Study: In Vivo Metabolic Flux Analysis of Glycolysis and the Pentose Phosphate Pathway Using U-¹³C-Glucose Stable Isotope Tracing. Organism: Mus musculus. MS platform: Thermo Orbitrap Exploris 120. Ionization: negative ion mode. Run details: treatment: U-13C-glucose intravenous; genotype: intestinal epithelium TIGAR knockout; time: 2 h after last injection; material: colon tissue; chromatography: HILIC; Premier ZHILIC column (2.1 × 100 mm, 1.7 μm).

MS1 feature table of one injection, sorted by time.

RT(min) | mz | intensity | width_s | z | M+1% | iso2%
0.60 | 242.176 | 2.4e6 | 4 | 1 | 16 | -
0.60 | 112.052 | 8.4e5 | 32 | - | - | -
0.60 | 201.026 | 5.0e5 | 15 | - | - | -
0.61 | 89.024 | 4.5e5 | 22 | - | - | -
0.61 | 191.984 | 3.7e5 | 27 | - | - | -
0.62 | 118.927 | 4.3e5 | 4 | - | - | -
0.62 | 731.307 | 3.3e5 | 17 | 1 | 53 | -
0.62 | 125.036 | 2.7e5 | 4 | - | - | -
0.62 | 114.934 | 7.9e5 | 5 | - | - | -
0.62 | 194.906 | 5.1e5 | 2 | - | - | -
0.64 | 141.017 | 3.5e5 | 24 | - | - | -
0.64 | 95.025 | 3.1e5 | 4 | - | - | -
0.65 | 118.927 | 4.8e5 | 2 | - | - | -
0.65 | 112.986 | 4.1e5 | 2 | - | - | -
0.66 | 369.228 | 3.3e5 | 9 | - | - | -
0.70 | 161.914 | 4.1e5 | 6 | - | - | -
0.71 | 168.989 | 1.2e6 | 4 | - | - | -
0.71 | 241.083 | 1.1e6 | 7 | - | - | -
0.71 | 194.906 | 6.1e5 | 5 | - | - | -
0.73 | 117.929 | 2.0e6 | 10 | - | - | -
0.73 | 168.989 | 1.2e6 | 2 | 1 | 6 | -
0.73 | 135.895 | 4.5e5 | 10 | - | - | -
0.74 | 159.939 | 5.6e5 | 16 | - | - | -
0.74 | 174.023 | 4.0e5 | 3 | - | - | -
0.75 | 117.929 | 1.8e6 | 1 | - | - | -
0.76 | 137.024 | 3.6e5 | 4 | - | - | -
0.76 | 171.103 | 4.4e5 | 11 | 1 | 13 | -
0.77 | 160.936 | 8.1e5 | 5 | - | - | -
0.80 | 200.014 | 4.3e5 | 5 | - | - | -
0.80 | 73.029 | 4.3e5 | 2 | - | - | -
0.80 | 117.929 | 1.8e6 | 3 | - | - | -
0.80 | 89.024 | 3.5e5 | 5 | - | - | -
0.80 | 271.940 | 2.7e5 | 12 | - | - | -
0.81 | 161.914 | 5.2e5 | 22 | - | - | -
0.82 | 168.989 | 1.2e6 | 7 | - | - | -
0.83 | 606.353 | 1.1e6 | 3 | 1 | 38 | 13
0.83 | 114.949 | 4.8e5 | 14 | - | - | -
0.83 | 339.986 | 4.4e5 | 2 | 1 | 15 | -
0.83 | 293.180 | 3.7e5 | 4 | 1 | 18 | -
0.83 | 287.980 | 3.3e5 | 3 | 1 | 14 | -
0.83 | 286.982 | 2.7e5 | 4 | - | - | -
0.83 | 634.384 | 2.6e5 | 3 | 1 | 45 | -
0.84 | 114.934 | 1.2e6 | 12 | - | - | -
0.84 | 99.926 | 4.6e5 | 6 | - | - | -
0.84 | 227.959 | 4.3e5 | 3 | 1 | 11 | -
0.84 | 112.017 | 2.4e5 | 3 | - | - | -
0.84 | 278.967 | 2.4e5 | 2 | - | - | -
0.84 | 117.929 | 2.6e6 | 16 | 1 | 8 | -
0.84 | 210.945 | 9.5e5 | 3 | 1 | 7 | -
0.84 | 238.913 | 4.8e5 | 20 | - | - | -
0.84 | 226.961 | 3.0e5 | 3 | - | - | -
0.84 | 114.030 | 2.9e5 | 3 | - | - | -
0.84 | 339.200 | 2.8e5 | 21 | - | - | -
0.85 | 157.901 | 4.8e5 | 1 | - | - | -
0.85 | 115.076 | 2.6e5 | 5 | - | - | -
0.86 | 157.901 | 1.8e6 | 1 | - | - | -
0.86 | 235.974 | 2.2e6 | 2 | - | - | -
0.86 | 129.056 | 7.0e5 | 6 | 1 | 12 | -
0.86 | 217.018 | 4.6e5 | 3 | 1 | 10 | -
0.87 | 168.989 | 1.1e6 | 3 | - | - | -
0.89 | 194.906 | 1.8e6 | 19 | - | - | -
0.89 | 73.029 | 4.2e5 | 7 | - | - | -
0.89 | 199.851 | 3.2e5 | 8 | - | - | -
0.92 | 227.067 | 8.2e5 | 4 | - | - | -
0.92 | 135.895 | 3.5e5 | 14 | - | - | -
0.93 | 201.025 | 4.2e5 | 2 | - | - | -
0.94 | 168.989 | 1.1e6 | 3 | - | - | -
0.94 | 99.926 | 3.9e5 | 3 | - | - | -
0.94 | 189.034 | 4.1e5 | 4 | - | - | -
0.94 | 73.029 | 3.7e5 | 3 | - | - | -
0.95 | 118.927 | 5.0e5 | 4 | - | - | -
0.95 | 223.036 | 1.5e6 | 4 | 1 | 9 | -
0.95 | 136.004 | 2.5e5 | 3 | - | - | -
0.96 | 149.061 | 6.5e5 | 5 | - | - | -
0.96 | 233.013 | 2.8e5 | 3 | - | - | -
0.97 | 218.852 | 3.0e5 | 16 | 1 | 8 | -
0.97 | 73.029 | 3.8e5 | 1 | - | - | -
0.98 | 141.017 | 3.8e5 | 6 | - | - | -
0.98 | 195.906 | 3.1e5 | 19 | - | - | -
0.99 | 160.936 | 6.1e5 | 1 | - | - | -
1.00 | 214.859 | 5.8e5 | 18 | - | - | -
1.01 | 212.020 | 2.8e5 | 2 | - | - | -
1.01 | 159.939 | 4.7e5 | 5 | 1 | 8 | -
1.01 | 199.851 | 3.6e5 | 10 | - | - | -
1.02 | 217.854 | 1.3e6 | 18 | 1 | 7 | 4
1.02 | 114.949 | 4.0e5 | 3 | - | - | -
1.02 | 99.926 | 3.7e5 | 8 | - | - | -
1.02 | 294.831 | 5.9e5 | 11 | 1 | 30 | -
1.02 | 233.867 | 3.4e5 | 14 | 1 | 13 | -
1.02 | 316.779 | 2.6e5 | 11 | 1 | 31 | -
1.03 | 212.002 | 1.7e6 | 3 | 1 | 9 | 6
1.03 | 153.982 | 4.2e5 | 1 | - | - | -
1.03 | 80.965 | 3.2e5 | 5 | - | - | -
1.04 | 168.989 | 1.0e6 | 2 | - | - | -
1.05 | 160.936 | 6.8e5 | 6 | - | - | -
1.07 | 236.971 | 8.9e5 | 41 | - | - | -
1.08 | 229.930 | 5.3e5 | 19 | - | - | -
1.08 | 619.289 | 3.7e5 | 27 | - | - | -
1.08 | 141.017 | 3.2e5 | 7 | - | - | -
1.08 | 640.240 | 3.0e5 | 32 | - | - | -
1.08 | 154.947 | 2.8e5 | 28 | - | - | -
1.09 | 168.989 | 1.1e6 | 3 | - | - | -
1.09 | 599.320 | 5.5e5 | 30 | - | - | -
1.09 | 129.019 | 5.9e5 | 3 | - | - | -
1.09 | 201.026 | 5.7e5 | 17 | - | - | -
1.09 | 233.013 | 3.9e5 | 3 | - | - | -
1.09 | 204.124 | 3.8e5 | 5 | 1 | 12 | 10
1.10 | 73.029 | 4.1e5 | 5 | 1 | 5 | -
1.11 | 191.984 | 3.7e5 | 16 | - | - | -
1.12 | 87.009 | 7.3e5 | 2 | - | - | -
1.12 | 512.250 | 3.8e5 | 2 | 1 | 30 | 23
1.12 | 389.122 | 3.3e5 | 3 | 1 | 24 | -
1.12 | 299.007 | 3.7e5 | 4 | 1 | 18 | 36
1.13 | 168.990 | 1.0e6 | 2 | - | - | -
1.13 | 300.005 | 6.3e5 | 4 | 1 | 14 | -
1.14 | 134.047 | 1.3e6 | 1 | - | - | -
1.14 | 283.991 | 2.5e5 | 3 | - | - | -
1.15 | 264.981 | 4.5e5 | 3 | - | - | -
1.15 | 161.914 | 3.6e5 | 2 | - | - | -
1.15 | 238.913 | 2.9e5 | 3 | - | - | -
1.17 | 112.052 | 6.9e5 | 17 | - | - | -
1.17 | 135.895 | 2.9e5 | 3 | - | - | -
1.17 | 175.018 | 1.6e6 | 4 | 1 | 6 | 5
1.18 | 233.972 | 9.5e5 | 3 | - | - | -
1.18 | 168.989 | 1.1e6 | 6 | - | - | -
1.19 | 369.228 | 7.0e5 | 14 | 1 | 26 | -
1.19 | 118.927 | 5.8e5 | 5 | - | - | -
1.19 | 135.044 | 2.4e5 | 4 | - | - | -
1.20 | 597.305 | 2.9e5 | 27 | - | - | -
1.20 | 469.154 | 2.5e5 | 6 | - | - | -
1.20 | 327.114 | 3.0e5 | 4 | - | - | -
1.21 | 89.024 | 4.0e5 | 22 | - | - | -
1.21 | 195.906 | 3.9e5 | 12 | - | - | -
1.21 | 348.004 | 2.7e5 | 4 | - | - | -
1.22 | 117.929 | 2.3e6 | 8 | - | - | -
1.22 | 383.028 | 1.4e6 | 5 | 1 | 12 | -
1.22 | 302.066 | 1.3e6 | 4 | 1 | 13 | 37
1.22 | 515.288 | 7.4e5 | 13 | - | - | -
1.22 | 382.030 | 7.1e5 | 5 | - | - | -
1.22 | 392.011 | 2.8e5 | 5 | 1 | 18 | -
1.22 | 326.111 | 1.9e6 | 4 | - | - | -
1.22 | 197.023 | 4.4e5 | 1 | - | - | -
1.22 | 304.979 | 3.5e5 | 9 | 1 | 17 | -
1.22 | 522.284 | 3.2e5 | 31 | - | - | -
1.22 | 674.377 | 2.6e5 | 4 | 1 | 39 | -
1.22 | 364.020 | 2.6e5 | 4 | - | - | -
1.22 | 384.025 | 2.6e5 | 4 | - | - | -
1.23 | 467.301 | 3.3e5 | 14 | 1 | 45 | -
1.23 | 82.954 | 1.8e6 | 2 | - | - | -
1.23 | 84.951 | 6.5e5 | 2 | - | - | -
1.23 | 114.949 | 3.8e5 | 8 | - | - | -
1.24 | 194.013 | 1.6e6 | 2 | - | - | -
1.24 | 197.023 | 4.2e5 | 3 | - | - | -
1.25 | 141.017 | 3.9e5 | 2 | - | - | -
1.25 | 236.971 | 8.5e5 | 9 | - | - | -
1.25 | 160.936 | 5.6e5 | 9 | - | - | -
1.26 | 161.914 | 3.5e5 | 6 | - | - | -
1.27 | 407.280 | 2.5e6 | 12 | - | - | -
1.27 | 134.895 | 2.3e6 | 1 | - | - | -
1.27 | 217.854 | 1.0e6 | 12 | - | - | -
1.27 | 238.913 | 3.4e5 | 6 | - | - | -
1.27 | 194.906 | 2.0e6 | 5 | - | - | -
1.27 | 161.914 | 3.9e5 | 6 | - | - | -
1.27 | 114.949 | 3.8e5 | 5 | - | - | -
1.27 | 199.851 | 2.8e5 | 12 | - | - | -
1.27 | 218.852 | 2.7e5 | 8 | 1 | 14 | -
1.28 | 214.859 | 4.6e5 | 12 | - | - | -
1.28 | 191.984 | 3.6e5 | 5 | - | - | -
1.29 | 294.831 | 3.8e5 | 6 | 1 | 30 | 12
1.29 | 408.284 | 6.4e5 | 12 | 1 | 17 | -
1.30 | 285.207 | 2.6e5 | 10 | - | - | -
1.31 | 197.023 | 3.8e5 | 2 | - | - | -
1.31 | 147.030 | 1.4e6 | 2 | 1 | 7 | -
1.31 | 118.927 | 4.4e5 | 2 | - | - | -
1.31 | 129.019 | 4.3e5 | 3 | - | - | -
1.32 | 271.940 | 4.3e5 | 10 | - | - | -
1.32 | 211.919 | 2.7e5 | 30 | - | - | -
1.33 | 226.830 | 9.7e5 | 2 | - | - | -
1.33 | 194.013 | 1.8e6 | 6 | - | - | -
1.33 | 126.905 | 1.6e6 | 2 | - | - | -
1.33 | 201.025 | 6.4e5 | 8 | - | - | -
1.33 | 111.020 | 4.0e5 | 1 | - | - | -
1.33 | 233.867 | 3.2e5 | 14 | - | - | -
1.34 | 147.030 | 4.3e5 | 1 | - | - | -
1.34 | 153.030 | 2.4e5 | 1 | - | - | -
1.35 | 110.025 | 1.2e6 | 1 | - | - | -
1.35 | 136.892 | 9.8e5 | 10 | - | - | -
1.35 | 160.936 | 6.2e5 | 11 | - | - | -
1.35 | 201.025 | 5.5e5 | 1 | - | - | -
1.35 | 135.895 | 3.5e5 | 4 | - | - | -
1.36 | 168.989 | 9.8e5 | 6 | - | - | -
1.36 | 159.939 | 4.8e5 | 15 | - | - | -
1.36 | 325.065 | 5.8e5 | 3 | 1 | 16 | -
1.36 | 110.025 | 2.3e6 | 1 | 1 | 10 | 9
1.36 | 135.031 | 4.2e5 | 2 | - | - | -
1.36 | 299.980 | 3.3e5 | 3 | - | - | -
1.36 | 94.995 | 3.3e5 | 3 | - | - | -
1.36 | 116.926 | 2.4e5 | 4 | - | - | -
1.37 | 360.001 | 1.1e6 | 3 | 1 | 15 | -
1.37 | 359.003 | 6.9e5 | 3 | - | - | -
